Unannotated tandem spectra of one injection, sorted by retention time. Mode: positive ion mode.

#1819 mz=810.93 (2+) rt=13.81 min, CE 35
666.08 [17]
680.12 [61]
681.10 [11]
722.64 [14]
736.65 [100]
737.45 [12]
738.09 [6]
787.89 [8]
788.63 [12]
793.55 [8]
1065.57 [7]
1164.59 [16]
1165.57 [11]
1221.58 [7]

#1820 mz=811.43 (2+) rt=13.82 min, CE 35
666.14 [26]
679.80 [53]
680.53 [60]
722.43 [16]
723.12 [11]
736.33 [100]
737.06 [100]
737.98 [14]
788.11 [27]
793.19 [15]
1065.51 [14]
1164.57 [30]
1165.56 [15]
1221.60 [14]

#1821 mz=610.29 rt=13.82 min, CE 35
174.20 [4]
195.07 [17]
236.21 [7]
365.23 [11]
366.27 [5]
368.29 [11]
397.22 [92]
398.33 [27]
436.16 [17]
448.28 [100]
449.26 [24]
450.21 [4]
577.31 [27]
578.33 [9]

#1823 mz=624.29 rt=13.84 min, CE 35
247.27 [7]
265.20 [56]
354.24 [3]
395.31 [20]
411.30 [4]
413.25 [48]
426.86 [25]
444.00 [7]
444.84 [14]
588.53 [4]
592.60 [3]
593.49 [18]
607.30 [100]
608.39 [5]

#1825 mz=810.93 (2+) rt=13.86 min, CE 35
666.01 [19]
679.87 [38]
680.55 [42]
722.69 [15]
727.70 [6]
736.65 [100]
737.53 [21]
788.11 [19]
793.35 [6]
1065.53 [8]
1164.57 [19]
1165.63 [13]
1221.60 [7]
1222.73 [7]

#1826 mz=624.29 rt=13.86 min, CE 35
247.10 [8]
265.15 [91]
381.37 [13]
395.33 [17]
396.42 [4]
409.25 [6]
411.16 [7]
413.29 [47]
426.70 [50]
444.80 [30]
588.58 [4]
593.49 [16]
607.26 [100]
608.43 [12]

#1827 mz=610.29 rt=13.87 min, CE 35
195.08 [15]
236.22 [9]
365.22 [14]
366.34 [5]
368.19 [12]
396.56 [9]
397.31 [92]
398.28 [22]
436.29 [12]
448.22 [100]
449.24 [25]
450.31 [5]
577.35 [23]
578.32 [6]

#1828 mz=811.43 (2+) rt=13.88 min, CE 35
666.13 [19]
680.12 [61]
681.08 [13]
722.67 [15]
727.70 [5]
736.70 [100]
737.61 [14]
788.16 [14]
793.67 [5]
1065.61 [7]
1164.55 [17]
1165.53 [12]
1221.55 [7]
1222.65 [6]

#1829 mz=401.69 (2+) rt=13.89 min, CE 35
116.14 [8]
299.16 [4]
316.19 [7]
375.84 [5]
384.57 [100]
385.41 [32]
393.27 [32]
487.40 [15]
616.42 [7]
670.30 [34]
671.32 [21]
672.37 [6]
687.32 [33]
688.27 [10]

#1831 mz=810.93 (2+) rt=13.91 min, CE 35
666.07 [18]
666.97 [5]
680.12 [56]
681.11 [14]
722.71 [17]
736.60 [100]
737.57 [18]
788.22 [18]
793.54 [7]
1065.46 [7]
1164.55 [17]
1165.52 [9]
1221.62 [8]
1222.54 [6]

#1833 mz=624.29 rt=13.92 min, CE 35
265.12 [43]
381.28 [6]
395.17 [11]
411.26 [5]
413.25 [41]
426.27 [4]
426.90 [19]
444.24 [5]
444.98 [9]
450.30 [5]
588.31 [4]
593.34 [22]
607.22 [100]
608.34 [15]

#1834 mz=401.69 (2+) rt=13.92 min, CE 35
116.10 [9]
316.08 [8]
375.79 [4]
384.60 [100]
385.39 [25]
393.31 [34]
487.36 [12]
488.43 [5]
616.41 [7]
670.23 [36]
671.27 [24]
672.34 [7]
687.30 [31]
688.38 [11]

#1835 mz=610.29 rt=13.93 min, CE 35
195.14 [17]
236.13 [9]
365.29 [10]
368.22 [10]
395.27 [4]
396.37 [8]
397.28 [95]
398.32 [21]
436.12 [15]
448.27 [100]
449.27 [20]
450.35 [5]
577.39 [22]
578.41 [6]

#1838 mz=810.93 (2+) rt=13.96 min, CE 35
665.83 [10]
666.54 [10]
680.06 [60]
681.15 [16]
722.42 [11]
723.13 [9]
736.63 [100]
737.51 [25]
788.22 [19]
793.29 [8]
1065.47 [7]
1164.57 [18]
1165.60 [12]
1221.70 [13]

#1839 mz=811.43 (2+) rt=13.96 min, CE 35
665.84 [10]
666.62 [10]
679.87 [34]
680.59 [34]
722.64 [16]
727.70 [8]
736.67 [100]
737.59 [20]
787.94 [10]
788.60 [8]
793.13 [10]
1164.55 [18]
1165.59 [11]
1221.60 [7]

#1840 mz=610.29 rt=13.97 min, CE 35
195.13 [10]
224.12 [3]
236.26 [5]
365.30 [12]
366.24 [5]
368.29 [7]
397.20 [89]
398.29 [19]
436.06 [13]
448.25 [100]
449.27 [23]
450.33 [5]
577.32 [22]
578.38 [8]

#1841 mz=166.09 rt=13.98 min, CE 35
120.03 [100]
121.05 [8]
149.03 [4]

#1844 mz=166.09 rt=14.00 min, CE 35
120.07 [100]
121.11 [9]
149.05 [5]

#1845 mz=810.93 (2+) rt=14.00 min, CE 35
666.18 [23]
679.83 [53]
680.60 [46]
722.66 [27]
727.69 [11]
736.35 [100]
737.11 [94]
788.08 [22]
793.24 [11]
1065.58 [15]
1164.58 [27]
1165.60 [23]
1221.59 [17]
1222.59 [12]

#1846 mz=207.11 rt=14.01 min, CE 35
89.03 [32]
133.07 [57]
134.16 [2]
145.08 [35]
146.27 [4]
151.06 [100]
152.18 [5]
161.24 [3]
162.19 [2]
166.07 [2]
184.67 [6]
188.08 [6]
189.18 [5]
190.09 [4]

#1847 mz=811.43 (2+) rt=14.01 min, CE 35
666.12 [16]
680.03 [50]
681.08 [15]
722.79 [16]
736.63 [100]
737.48 [19]
787.89 [10]
788.72 [10]
793.19 [5]
793.81 [5]
1065.46 [10]
1164.61 [19]
1165.57 [12]
1221.70 [8]

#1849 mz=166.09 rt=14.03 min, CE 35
120.08 [100]
121.12 [10]
149.04 [4]

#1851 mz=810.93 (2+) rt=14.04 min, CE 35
665.82 [12]
666.63 [9]
680.13 [67]
681.07 [12]
722.61 [10]
728.01 [10]
736.65 [100]
737.49 [13]
788.17 [22]
1065.52 [10]
1164.58 [20]
1165.66 [13]
1221.65 [9]
1222.59 [8]

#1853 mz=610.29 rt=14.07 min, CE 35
195.17 [16]
236.19 [10]
365.28 [13]
368.31 [11]
395.34 [4]
396.42 [9]
397.36 [100]
398.39 [18]
436.23 [16]
437.30 [5]
448.28 [90]
449.31 [24]
577.32 [21]
578.42 [10]

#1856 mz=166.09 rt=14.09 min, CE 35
120.08 [100]
121.09 [9]
149.16 [4]

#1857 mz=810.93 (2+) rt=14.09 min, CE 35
665.83 [9]
666.62 [8]
679.82 [33]
680.59 [36]
722.62 [16]
736.66 [100]
737.62 [21]
787.82 [11]
788.58 [13]
793.50 [7]
1065.54 [8]
1164.52 [19]
1165.58 [10]
1221.61 [7]

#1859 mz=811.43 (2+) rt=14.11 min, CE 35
665.90 [10]
666.75 [8]
680.07 [62]
681.02 [13]
722.71 [16]
736.62 [100]
737.64 [27]
787.96 [14]
788.69 [13]
1065.50 [9]
1164.53 [17]
1165.58 [10]
1221.62 [6]
1222.68 [6]

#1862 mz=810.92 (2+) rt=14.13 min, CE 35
665.87 [10]
679.83 [36]
680.59 [37]
722.60 [18]
727.58 [7]
736.62 [100]
737.59 [21]
788.12 [18]
793.35 [8]
1065.61 [8]
1164.61 [20]
1165.55 [11]
1221.61 [9]
1222.69 [6]

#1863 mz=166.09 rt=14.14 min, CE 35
120.09 [100]
121.16 [9]
149.11 [6]

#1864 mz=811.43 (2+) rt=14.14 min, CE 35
666.12 [13]
680.10 [60]
681.08 [12]
722.75 [15]
736.66 [100]
737.61 [23]
788.10 [14]
793.49 [11]
1065.51 [9]
1066.59 [5]
1164.54 [23]
1165.60 [11]
1221.57 [7]
1222.59 [6]

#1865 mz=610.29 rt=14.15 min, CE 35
195.18 [16]
236.23 [8]
365.29 [12]
366.36 [7]
368.35 [9]
395.27 [4]
396.31 [6]
397.27 [100]
398.27 [25]
436.14 [12]
448.24 [99]
449.26 [26]
577.32 [22]
578.34 [9]

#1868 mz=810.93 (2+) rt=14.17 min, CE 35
665.85 [10]
666.56 [8]
680.10 [51]
681.07 [15]
722.63 [12]
736.60 [100]
737.55 [25]
787.95 [11]
788.67 [12]
1065.55 [8]
1164.58 [19]
1165.65 [11]
1221.54 [8]
1222.64 [7]

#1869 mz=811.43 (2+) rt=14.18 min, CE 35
666.12 [25]
680.11 [92]
681.06 [25]
722.69 [27]
736.37 [100]
737.10 [95]
738.17 [10]
788.13 [31]
793.47 [15]
1066.58 [10]
1164.58 [25]
1165.67 [19]
1221.68 [17]
1222.64 [10]

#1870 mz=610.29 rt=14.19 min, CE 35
195.14 [18]
236.16 [9]
365.27 [13]
366.37 [5]
368.25 [10]
395.26 [4]
397.18 [100]
398.30 [23]
436.13 [13]
448.23 [92]
449.28 [21]
577.34 [22]
578.36 [7]
592.27 [4]

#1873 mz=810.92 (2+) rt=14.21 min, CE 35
666.07 [31]
679.85 [62]
680.57 [62]
722.37 [11]
723.15 [16]
727.70 [11]
736.32 [100]
737.10 [98]
737.99 [10]
788.14 [29]
1065.58 [17]
1164.59 [34]
1165.64 [22]
1221.69 [16]

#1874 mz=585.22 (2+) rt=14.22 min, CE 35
311.34 [21]
519.96 [10]
529.91 [12]
533.99 [17]
542.74 [12]
558.69 [18]
562.52 [12]
567.63 [100]
568.41 [58]
569.29 [15]
859.15 [17]
1023.12 [11]
1056.33 [22]
1057.30 [14]

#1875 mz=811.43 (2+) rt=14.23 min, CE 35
666.19 [28]
680.09 [87]
681.12 [19]
722.66 [28]
727.67 [8]
736.44 [100]
737.10 [79]
738.12 [9]
788.11 [22]
793.52 [11]
1065.47 [12]
1164.58 [28]
1165.58 [18]
1221.63 [11]

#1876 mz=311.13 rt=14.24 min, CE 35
136.19 [8]
165.09 [23]
166.09 [3]
182.09 [100]
183.11 [11]
244.18 [3]
246.16 [8]
248.13 [2]
268.00 [4]
270.01 [3]
282.09 [11]
284.23 [4]
293.21 [3]
294.24 [6]

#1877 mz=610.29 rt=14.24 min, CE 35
195.22 [17]
236.28 [8]
365.31 [12]
366.39 [4]
368.20 [13]
395.30 [4]
397.20 [100]
398.37 [23]
399.43 [5]
436.21 [14]
448.27 [99]
449.27 [23]
577.34 [23]
578.35 [8]

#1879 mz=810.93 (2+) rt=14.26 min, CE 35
665.86 [11]
666.62 [10]
680.15 [61]
681.18 [14]
722.71 [15]
736.63 [100]
737.62 [18]
788.20 [17]
793.20 [9]
1065.50 [9]
1164.54 [21]
1165.63 [12]
1221.53 [9]
1222.57 [6]

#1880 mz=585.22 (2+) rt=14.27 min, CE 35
311.21 [12]
520.74 [9]
533.89 [15]
538.66 [12]
542.78 [21]
553.99 [12]
562.47 [16]
567.24 [18]
567.96 [100]
568.85 [29]
859.33 [22]
1023.49 [15]
1056.42 [32]
1057.32 [10]

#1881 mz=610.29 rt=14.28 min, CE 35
195.10 [16]
236.17 [7]
365.30 [12]
368.26 [10]
395.24 [4]
396.28 [6]
397.30 [98]
398.40 [28]
399.37 [5]
436.29 [13]
448.25 [100]
449.26 [27]
577.31 [23]
578.31 [10]

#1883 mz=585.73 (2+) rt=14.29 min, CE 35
278.35 [10]
311.34 [24]
484.48 [18]
485.39 [9]
533.83 [13]
558.50 [15]
562.51 [11]
567.66 [100]
568.44 [65]
859.38 [21]
892.29 [10]
1005.48 [9]
1023.21 [16]
1056.42 [17]

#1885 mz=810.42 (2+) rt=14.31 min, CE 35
666.18 [15]
679.82 [32]
680.54 [35]
722.47 [9]
727.68 [7]
736.59 [100]
737.43 [11]
788.13 [16]
793.21 [6]
1065.59 [7]
1164.63 [20]
1165.64 [10]
1221.57 [11]
1222.62 [6]

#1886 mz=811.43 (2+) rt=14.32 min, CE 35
665.87 [15]
666.60 [10]
679.86 [31]
680.59 [35]
723.08 [14]
736.65 [100]
737.59 [24]
788.12 [13]
793.28 [9]
794.03 [8]
1065.58 [8]
1164.53 [16]
1165.60 [11]
1221.62 [8]

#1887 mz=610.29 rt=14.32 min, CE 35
195.07 [15]
236.20 [9]
365.23 [14]
366.36 [5]
368.29 [7]
397.28 [100]
398.30 [27]
399.41 [4]
436.17 [14]
448.26 [89]
449.30 [23]
450.37 [4]
577.30 [20]
578.34 [7]

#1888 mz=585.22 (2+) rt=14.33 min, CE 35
311.24 [17]
484.54 [13]
485.49 [8]
520.03 [14]
533.90 [19]
542.91 [19]
558.56 [8]
562.53 [13]
567.68 [100]
568.49 [55]
859.24 [21]
1056.34 [17]
1057.38 [13]
1067.35 [10]

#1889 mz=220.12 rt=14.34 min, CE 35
72.03 [3]
90.07 [42]
116.04 [5]
174.18 [5]
175.11 [18]
184.19 [29]
185.19 [3]
202.08 [100]
203.20 [12]

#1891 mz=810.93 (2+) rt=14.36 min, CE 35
666.05 [18]
679.94 [48]
680.61 [32]
722.64 [17]
728.07 [7]
736.64 [100]
737.43 [20]
788.17 [15]
793.24 [9]
994.52 [6]
1065.47 [11]
1164.58 [20]
1165.73 [13]
1222.60 [7]

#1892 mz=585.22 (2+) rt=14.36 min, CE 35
311.26 [12]
484.50 [7]
519.37 [7]
520.66 [7]
533.96 [11]
542.75 [10]
553.57 [7]
558.49 [9]
562.71 [11]
567.83 [100]
568.92 [25]
859.34 [19]
1056.32 [18]
1057.33 [8]

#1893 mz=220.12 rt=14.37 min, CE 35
72.04 [3]
90.03 [43]
91.08 [2]
116.13 [6]
174.20 [5]
175.22 [14]
184.07 [28]
185.16 [3]
202.14 [100]
203.12 [11]

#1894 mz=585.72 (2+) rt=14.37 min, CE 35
278.15 [8]
311.24 [16]
484.46 [8]
520.99 [9]
533.81 [9]
542.83 [11]
558.68 [8]
559.49 [8]
562.60 [10]
567.85 [100]
568.85 [25]
859.29 [14]
1023.26 [11]
1056.38 [16]

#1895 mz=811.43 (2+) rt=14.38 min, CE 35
665.78 [7]
666.62 [8]
679.82 [27]
680.57 [34]
722.62 [15]
736.61 [100]
737.53 [25]
788.13 [14]
1065.52 [6]
1066.57 [6]
1164.63 [13]
1165.57 [10]
1221.66 [8]
1222.59 [5]

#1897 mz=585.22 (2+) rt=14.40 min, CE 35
311.21 [20]
484.45 [14]
485.47 [11]
519.57 [19]
534.01 [12]
542.75 [15]
558.61 [11]
562.71 [11]
567.66 [100]
568.49 [61]
569.44 [12]
859.34 [21]
1023.38 [13]
1056.36 [24]

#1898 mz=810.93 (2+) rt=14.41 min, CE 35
666.15 [20]
679.85 [33]
680.57 [34]
722.37 [11]
723.09 [11]
727.95 [7]
736.63 [100]
737.57 [19]
788.11 [16]
793.29 [6]
1065.55 [8]
1164.66 [12]
1165.59 [14]
1221.48 [7]

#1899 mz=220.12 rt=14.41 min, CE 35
72.06 [4]
90.03 [41]
116.03 [5]
173.98 [6]
175.16 [23]
184.15 [30]
185.18 [3]
202.12 [100]
203.25 [11]

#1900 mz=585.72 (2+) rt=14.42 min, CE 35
311.21 [17]
520.52 [13]
533.78 [14]
542.54 [15]
562.59 [16]
567.62 [100]
568.46 [75]
576.21 [10]
859.29 [24]
1023.29 [10]
1038.29 [10]
1056.39 [24]
1057.30 [11]
1067.26 [12]

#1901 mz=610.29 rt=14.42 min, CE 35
195.21 [16]
236.22 [9]
365.25 [12]
366.29 [7]
368.41 [6]
396.40 [6]
397.32 [100]
398.30 [26]
436.24 [11]
448.26 [100]
449.25 [24]
450.33 [4]
577.29 [23]
578.40 [10]

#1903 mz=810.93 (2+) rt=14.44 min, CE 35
666.13 [18]
680.10 [59]
681.05 [21]
722.67 [16]
736.67 [100]
737.62 [20]
788.16 [17]
789.25 [7]
792.82 [5]
1065.45 [9]
1164.53 [19]
1165.68 [11]
1221.64 [11]
1222.61 [6]

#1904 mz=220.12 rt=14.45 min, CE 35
72.06 [3]
90.06 [44]
116.11 [5]
174.19 [6]
175.13 [42]
184.10 [32]
185.11 [3]
202.17 [100]
203.15 [10]
204.08 [2]

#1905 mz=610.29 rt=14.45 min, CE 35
195.15 [16]
236.32 [6]
365.30 [14]
366.27 [6]
368.26 [14]
396.57 [10]
397.30 [100]
398.37 [23]
436.27 [13]
448.27 [100]
449.29 [22]
450.24 [4]
577.36 [25]
578.32 [10]

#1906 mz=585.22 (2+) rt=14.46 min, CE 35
311.24 [34]
429.22 [16]
484.47 [32]
520.03 [27]
533.84 [27]
559.45 [48]
567.56 [100]
568.43 [88]
569.31 [22]
706.53 [18]
859.27 [31]
1056.59 [45]
1057.55 [17]
1067.38 [20]

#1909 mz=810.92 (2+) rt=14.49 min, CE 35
666.09 [15]
680.11 [62]
680.95 [18]
722.71 [17]
727.79 [8]
736.63 [100]
737.58 [22]
788.24 [20]
793.33 [10]
1065.54 [13]
1066.57 [6]
1164.55 [21]
1165.55 [14]
1221.56 [8]

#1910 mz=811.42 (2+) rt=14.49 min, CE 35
666.08 [25]
679.86 [51]
680.57 [44]
722.72 [24]
736.36 [88]
737.10 [100]
738.04 [9]
788.17 [23]
793.00 [9]
1065.52 [11]
1164.57 [24]
1165.58 [17]
1221.68 [11]
1222.67 [8]

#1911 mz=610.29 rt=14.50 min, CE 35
195.09 [18]
236.18 [8]
365.29 [13]
368.29 [12]
396.59 [11]
397.26 [96]
398.28 [24]
436.24 [15]
448.28 [100]
449.29 [30]
450.25 [6]
577.26 [23]
578.33 [5]
592.35 [6]

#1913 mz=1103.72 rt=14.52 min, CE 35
485.37 [11]
486.34 [19]
608.34 [9]
647.35 [22]
648.32 [10]
665.32 [100]
666.39 [44]
667.43 [8]
892.48 [16]
1043.41 [41]
1044.49 [22]
1045.60 [11]
1083.56 [18]
1084.58 [15]

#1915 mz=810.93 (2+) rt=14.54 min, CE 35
666.13 [29]
680.09 [87]
681.07 [20]
722.64 [28]
736.38 [90]
737.09 [100]
738.03 [11]
788.08 [25]
793.44 [13]
1065.55 [15]
1066.57 [10]
1164.57 [31]
1165.60 [17]
1221.63 [11]

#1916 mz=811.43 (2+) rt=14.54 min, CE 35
665.81 [9]
666.59 [13]
680.11 [66]
681.02 [11]
722.65 [15]
727.66 [6]
736.61 [100]
737.53 [28]
788.09 [21]
994.53 [5]
1065.52 [10]
1164.61 [17]
1165.63 [13]
1221.62 [9]

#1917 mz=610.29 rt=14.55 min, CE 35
195.18 [15]
236.22 [6]
365.14 [13]
368.29 [11]
395.58 [5]
397.26 [100]
398.36 [27]
399.35 [4]
436.32 [9]
448.26 [88]
449.38 [22]
577.35 [23]
578.41 [9]
592.34 [4]

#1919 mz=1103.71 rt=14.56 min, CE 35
485.38 [13]
486.17 [9]
607.38 [10]
647.34 [22]
648.36 [9]
665.33 [100]
666.37 [37]
667.36 [9]
892.48 [9]
1043.51 [32]
1044.55 [22]
1045.53 [10]
1083.57 [18]
1084.52 [10]

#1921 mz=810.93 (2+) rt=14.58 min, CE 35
665.86 [20]
666.58 [16]
679.89 [59]
680.57 [61]
722.70 [30]
736.33 [100]
737.08 [93]
788.19 [23]
793.29 [21]
994.45 [10]
1065.57 [15]
1164.58 [32]
1165.61 [16]
1221.62 [19]

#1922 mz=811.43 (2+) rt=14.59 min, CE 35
666.05 [24]
667.01 [9]
680.11 [91]
680.98 [25]
722.65 [28]
736.43 [92]
737.07 [100]
788.14 [26]
793.73 [10]
1065.59 [10]
1164.64 [26]
1165.58 [19]
1221.55 [11]
1222.49 [12]

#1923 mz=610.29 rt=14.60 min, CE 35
195.08 [15]
236.26 [9]
365.24 [13]
366.36 [4]
368.21 [10]
395.26 [4]
397.18 [100]
398.30 [22]
436.22 [13]
448.28 [89]
449.26 [24]
450.26 [4]
577.36 [25]
578.38 [10]

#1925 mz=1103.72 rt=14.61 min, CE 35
485.30 [15]
486.40 [11]
607.31 [8]
647.36 [25]
648.41 [8]
665.31 [100]
666.35 [44]
834.28 [8]
892.39 [16]
893.35 [9]
1043.47 [42]
1044.55 [22]
1045.59 [10]
1083.63 [18]

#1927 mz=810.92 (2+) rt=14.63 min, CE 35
665.83 [9]
666.53 [10]
680.12 [64]
681.20 [9]
722.64 [15]
736.63 [100]
737.59 [15]
788.15 [19]
1065.57 [6]
1066.56 [5]
1164.53 [23]
1165.57 [12]
1221.59 [7]
1222.57 [5]

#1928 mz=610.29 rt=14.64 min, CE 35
195.17 [17]
236.13 [6]
365.29 [13]
366.16 [6]
368.29 [10]
396.51 [10]
397.29 [100]
398.36 [23]
436.24 [11]
448.29 [99]
449.30 [21]
577.30 [24]
578.37 [6]
592.27 [4]

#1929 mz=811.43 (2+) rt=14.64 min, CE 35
666.13 [18]
680.14 [51]
681.10 [11]
722.70 [19]
736.64 [100]
737.61 [21]
788.13 [17]
788.93 [5]
793.20 [6]
994.50 [4]
1065.56 [8]
1164.57 [18]
1165.61 [12]
1221.62 [7]

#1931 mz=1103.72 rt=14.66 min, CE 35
485.30 [15]
486.26 [17]
607.38 [9]
647.32 [18]
648.38 [9]
665.32 [100]
666.30 [40]
667.31 [11]
892.17 [10]
893.39 [8]
1043.42 [31]
1044.54 [17]
1083.68 [28]
1084.69 [10]

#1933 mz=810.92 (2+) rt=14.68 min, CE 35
665.82 [9]
666.57 [12]
679.83 [41]
680.44 [23]
681.11 [12]
722.37 [9]
723.11 [9]
727.94 [9]
736.59 [100]
737.53 [17]
788.20 [19]
793.25 [8]
1164.61 [19]
1165.56 [12]

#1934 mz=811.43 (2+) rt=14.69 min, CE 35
665.95 [10]
666.55 [15]
680.09 [78]
681.02 [22]
722.69 [20]
736.40 [78]
737.18 [100]
788.07 [22]
793.65 [12]
1065.60 [10]
1164.59 [28]
1165.56 [17]
1166.65 [8]
1221.65 [10]

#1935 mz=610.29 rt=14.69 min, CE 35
195.12 [14]
224.28 [4]
236.28 [8]
365.26 [10]
366.38 [5]
368.19 [10]
397.19 [100]
398.31 [21]
436.21 [14]
448.26 [95]
449.27 [20]
450.30 [5]
577.39 [26]
578.42 [10]

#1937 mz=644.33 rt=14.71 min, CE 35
227.27 [14]
244.26 [100]
245.31 [16]
345.23 [7]
401.32 [3]
498.04 [6]
514.82 [4]
558.42 [3]
559.89 [3]
603.19 [10]
609.08 [11]
611.38 [4]
625.89 [16]
632.68 [4]

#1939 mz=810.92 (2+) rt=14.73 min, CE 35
665.81 [9]
666.41 [9]
680.07 [67]
681.20 [11]
722.62 [12]
736.64 [100]
737.65 [26]
787.86 [7]
788.59 [11]
793.50 [8]
1065.57 [9]
1164.55 [17]
1165.61 [12]
1222.59 [8]

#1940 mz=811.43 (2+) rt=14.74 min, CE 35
666.17 [14]
680.09 [52]
680.90 [9]
722.57 [11]
736.67 [100]
737.59 [21]
787.83 [9]
788.57 [10]
793.55 [7]
1065.50 [9]
1164.57 [14]
1165.63 [8]
1221.58 [6]
1222.65 [6]

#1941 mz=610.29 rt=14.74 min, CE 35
195.03 [18]
236.29 [9]
365.20 [17]
366.37 [7]
368.28 [10]
396.61 [12]
397.28 [94]
398.30 [26]
399.34 [6]
436.27 [14]
448.28 [100]
449.32 [23]
577.29 [27]
578.31 [8]

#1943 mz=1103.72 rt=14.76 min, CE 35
339.24 [8]
485.54 [13]
486.45 [10]
607.46 [7]
647.32 [23]
648.28 [7]
665.39 [100]
666.43 [40]
892.47 [15]
1043.28 [22]
1044.40 [26]
1045.47 [8]
1083.62 [24]
1084.69 [12]

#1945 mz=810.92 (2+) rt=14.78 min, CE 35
666.06 [31]
679.85 [54]
680.54 [52]
722.32 [12]
722.98 [11]
736.39 [97]
737.04 [100]
737.89 [11]
788.27 [37]
793.24 [17]
1065.56 [17]
1164.60 [36]
1165.68 [20]
1221.66 [17]

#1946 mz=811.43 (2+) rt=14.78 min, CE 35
666.22 [30]
680.10 [90]
681.08 [26]
722.65 [23]
736.39 [100]
737.06 [89]
788.19 [25]
789.15 [9]
793.99 [10]
1065.43 [14]
1164.60 [28]
1165.64 [20]
1221.56 [12]
1222.55 [10]

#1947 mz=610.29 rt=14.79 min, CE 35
195.17 [14]
236.11 [8]
365.22 [13]
366.33 [5]
368.21 [10]
395.41 [4]
397.25 [100]
398.32 [23]
434.29 [4]
436.17 [14]
448.29 [93]
449.30 [22]
577.33 [23]
578.40 [7]

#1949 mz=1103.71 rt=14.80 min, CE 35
339.33 [10]
485.35 [13]
486.49 [9]
607.30 [7]
647.27 [24]
648.32 [7]
665.29 [100]
666.35 [36]
667.36 [9]
892.34 [14]
1043.45 [36]
1044.60 [17]
1083.81 [20]
1084.70 [9]

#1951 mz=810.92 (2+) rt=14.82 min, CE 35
666.17 [33]
679.90 [59]
680.56 [66]
722.38 [16]
723.17 [22]
736.35 [100]
736.96 [73]
737.57 [33]
788.00 [16]
788.71 [15]
1065.54 [11]
1164.58 [30]
1165.52 [20]
1221.67 [13]

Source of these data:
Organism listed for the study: Glycine max
Mass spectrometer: LTQ-FT (Thermo Fisher Scientific)
Sample: tissue: green seed; organism: Glycine max; cultivar: Kamogawashichiri
Project: Comparison of seed metabolites among soybean varieties
